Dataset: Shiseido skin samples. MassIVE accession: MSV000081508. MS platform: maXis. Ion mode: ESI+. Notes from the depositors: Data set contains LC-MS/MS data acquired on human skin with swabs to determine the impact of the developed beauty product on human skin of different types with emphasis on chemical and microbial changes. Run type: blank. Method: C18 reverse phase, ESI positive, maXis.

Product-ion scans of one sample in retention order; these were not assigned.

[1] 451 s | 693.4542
mz_array = [101.0959, 143.1071, 149.1024, 151.1119, 187.1049, 189.1132, 236.0978, 277.2111, 319.2260, 351.1805, 380.1318, 391.2479, 393.2153, 395.2517, 399.2360, 409.2186, 413.2666, 422.3783, 433.2877, 447.2776, 449.3155, 451.2805, 452.2805, 453.1299, 474.2785, 529.7986, 539.8148, 549.3314, 552.3852, 603.3414, 661.3806, 677.4279, 690.4859, 691.3950, 691.4735, 693.4499]
intensity_array = [14, 13, 13, 20, 13, 22, 13, 19, 14, 12, 12, 12, 11, 13, 14, 13, 18, 11, 12, 14, 13, 11, 12, 12, 12, 13, 13, 12, 12, 12, 13, 15, 32, 20, 100, 74]

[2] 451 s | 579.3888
mz_array = [99.1099, 109.0971, 115.0071, 147.1125, 201.1495, 220.0790, 221.0462, 237.1152, 245.0734, 252.1668, 257.1524, 276.1671, 287.0836, 292.1884, 293.2083, 305.1592, 307.1848, 340.1263, 340.2961, 349.2011, 370.7059, 393.3073, 397.3498, 419.2224, 421.2151, 436.2195, 449.3427, 479.3285, 497.2113, 502.2532, 525.4379, 536.2936, 576.3505, 576.3937, 577.4096, 579.3898]
intensity_array = [16, 13, 14, 14, 13, 12, 12, 13, 15, 13, 17, 14, 15, 13, 13, 17, 17, 13, 14, 14, 12, 15, 14, 13, 13, 13, 14, 13, 13, 13, 14, 17, 14, 47, 100, 88]

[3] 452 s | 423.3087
mz_array = [83.1128, 111.0849, 129.0978, 135.1159, 151.1081, 163.1474, 175.1505, 176.0556, 177.1261, 247.0752, 249.1952, 253.0764, 263.0767, 267.0699, 270.1642, 271.1471, 273.0391, 273.2239, 288.9184, 297.2510, 308.9118, 327.0771, 332.8536, 337.1941, 346.2000, 359.1653, 369.1528, 376.7077, 389.3026, 392.2597, 395.7380, 401.2056, 406.3619, 413.2607, 421.2923, 423.3082]
intensity_array = [10, 8, 8, 8, 11, 10, 8, 11, 10, 10, 8, 11, 8, 11, 9, 9, 10, 9, 9, 9, 8, 8, 9, 9, 8, 8, 10, 10, 11, 9, 12, 14, 9, 11, 100, 98]

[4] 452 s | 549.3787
mz_array = [95.0867, 97.0659, 105.0723, 121.0986, 131.0843, 155.0006, 177.1644, 191.1060, 195.1107, 203.1499, 205.1153, 211.0963, 249.1469, 259.0482, 264.1578, 264.1855, 277.2298, 323.2479, 347.2183, 348.2123, 353.2061, 372.1897, 393.2175, 405.2217, 447.2718, 449.3103, 451.3069, 455.2120, 468.3384, 491.3786, 499.3676, 546.3383, 546.4213, 547.3566, 547.4596, 549.3771]
intensity_array = [10, 9, 7, 9, 11, 9, 14, 8, 11, 9, 9, 11, 7, 10, 7, 9, 7, 7, 8, 7, 8, 7, 9, 12, 9, 9, 7, 7, 8, 8, 8, 9, 9, 43, 7, 100]

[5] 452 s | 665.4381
mz_array = [85.0534, 161.0958, 173.0996, 182.0552, 188.0768, 191.1785, 209.0779, 224.0983, 227.1326, 243.1969, 252.1629, 255.0851, 267.1550, 293.1290, 306.1330, 334.1704, 347.2212, 348.7005, 370.2253, 394.3714, 395.1844, 395.2503, 395.7715, 423.3227, 436.2267, 449.1276, 466.2723, 493.3366, 632.4608, 637.3897, 646.8920, 647.4317, 649.4843, 662.4717, 663.4302, 665.4407]
intensity_array = [7, 6, 6, 7, 8, 7, 7, 9, 8, 6, 6, 6, 6, 6, 7, 7, 8, 11, 8, 8, 8, 6, 7, 7, 6, 7, 6, 7, 7, 6, 7, 6, 9, 10, 51, 100]

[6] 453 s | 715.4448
mz_array = [81.0705, 101.0593, 139.1131, 175.1084, 217.1624, 227.1267, 251.1959, 260.2335, 291.1631, 303.2000, 337.2834, 347.4305, 366.1726, 367.1741, 383.2487, 397.2327, 399.2412, 411.2854, 415.2053, 415.2401, 417.2325, 435.2394, 454.2484, 508.3661, 524.3250, 543.3221, 579.3602, 601.3180, 613.3600, 678.5143, 695.4641, 697.4725, 711.4422, 712.4572, 713.4677, 715.4463]
intensity_array = [4, 7, 4, 5, 7, 8, 5, 5, 4, 6, 5, 5, 5, 5, 7, 5, 9, 6, 7, 8, 8, 4, 5, 4, 5, 12, 4, 4, 5, 5, 6, 4, 5, 22, 34, 100]

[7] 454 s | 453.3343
mz_array = [123.1174, 124.1209, 145.0506, 149.1315, 151.1073, 159.1291, 168.9931, 175.1134, 181.0784, 185.1353, 203.1783, 209.1503, 240.9725, 248.0838, 260.0916, 275.1795, 291.2760, 311.2680, 315.2543, 319.1785, 319.2172, 321.1008, 331.2247, 344.2606, 351.2131, 373.2367, 393.6617, 395.3029, 434.2917, 443.2668, 444.2633, 446.2249, 450.2841, 451.2716, 451.3084, 453.3316]
intensity_array = [8, 8, 7, 11, 11, 9, 11, 6, 9, 10, 15, 9, 8, 6, 8, 7, 11, 7, 10, 7, 8, 7, 21, 7, 8, 7, 8, 14, 11, 8, 7, 9, 10, 6, 11, 100]

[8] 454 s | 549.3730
mz_array = [137.0984, 149.0967, 155.0656, 163.1090, 171.1063, 179.1142, 181.0897, 201.1659, 223.1359, 224.0961, 255.0911, 267.1497, 271.1379, 284.1499, 300.1270, 313.2742, 340.2215, 344.7187, 349.2345, 354.6547, 379.2610, 396.2845, 404.2473, 409.2396, 413.2291, 423.2123, 433.8042, 435.3577, 503.3491, 526.5126, 529.3908, 537.0009, 546.4167, 547.3807, 547.4252, 549.3659]
intensity_array = [9, 12, 11, 10, 9, 10, 9, 13, 12, 10, 9, 9, 13, 14, 13, 11, 14, 12, 8, 12, 10, 8, 10, 16, 9, 10, 9, 11, 10, 9, 9, 9, 14, 65, 17, 100]

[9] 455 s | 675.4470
mz_array = [117.0710, 135.1240, 137.0936, 139.1129, 141.0880, 155.0735, 184.0698, 191.1058, 241.0745, 281.1993, 347.2744, 363.2639, 371.2497, 377.3190, 384.2368, 391.2917, 400.2029, 403.1529, 419.3418, 447.3161, 462.2590, 465.3123, 466.7761, 469.7642, 487.2942, 491.0384, 491.3519, 497.3390, 506.3438, 561.4012, 655.4556, 656.4274, 665.2430, 673.4533, 673.5314, 675.4438]
intensity_array = [7, 7, 8, 11, 7, 8, 6, 9, 10, 8, 6, 6, 7, 9, 6, 6, 6, 7, 6, 8, 6, 7, 7, 6, 9, 8, 7, 8, 6, 6, 12, 6, 6, 51, 13, 100]

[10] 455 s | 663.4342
mz_array = [95.0846, 113.1030, 150.1357, 173.0816, 175.0687, 175.1479, 177.1085, 179.1073, 197.1279, 211.0931, 223.1630, 229.2200, 241.1320, 263.1579, 267.1809, 275.1690, 279.2053, 288.2198, 307.1503, 325.2808, 337.2752, 347.2173, 348.2261, 365.2539, 422.2415, 437.3396, 437.3704, 477.3358, 479.3327, 502.3266, 535.3536, 617.4632, 619.4169, 660.4479, 661.4324, 663.4279]
intensity_array = [8, 8, 8, 8, 7, 14, 8, 7, 8, 8, 11, 8, 7, 9, 7, 7, 10, 9, 11, 9, 7, 11, 16, 12, 9, 9, 11, 10, 12, 8, 8, 7, 8, 18, 84, 100]

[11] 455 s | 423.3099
mz_array = [125.0885, 133.0784, 134.1036, 137.0609, 139.0334, 189.1682, 191.1074, 211.0900, 245.1242, 275.2585, 278.2123, 284.1611, 284.2718, 287.2274, 291.1832, 294.1432, 303.2287, 311.1442, 331.2108, 332.2234, 347.2298, 351.3096, 362.2618, 367.3018, 404.3885, 405.1855, 407.2685, 407.4083, 421.1929, 421.2944, 421.3253, 423.3075]
intensity_array = [8, 8, 13, 6, 17, 18, 16, 12, 14, 12, 6, 14, 7, 7, 13, 6, 14, 15, 12, 10, 18, 7, 7, 9, 9, 8, 12, 4, 7, 19, 19, 100]

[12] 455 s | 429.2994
mz_array = [97.1022, 113.0925, 123.1145, 125.0607, 131.0831, 145.0974, 161.1345, 186.0997, 199.1410, 209.1204, 241.1117, 245.1517, 245.2246, 255.2086, 275.2725, 283.1196, 315.0682, 319.2332, 320.2206, 321.2330, 327.2099, 329.2473, 349.7274, 357.2335, 371.3109, 387.7274, 391.7487, 400.3679, 402.2262, 404.2564, 410.3044, 411.3555, 419.7687, 427.3050, 427.3552, 429.2985]
intensity_array = [15, 15, 16, 33, 15, 13, 14, 20, 11, 13, 11, 13, 13, 16, 13, 11, 12, 33, 16, 11, 18, 15, 13, 13, 12, 12, 16, 18, 13, 11, 12, 25, 12, 11, 14, 100]
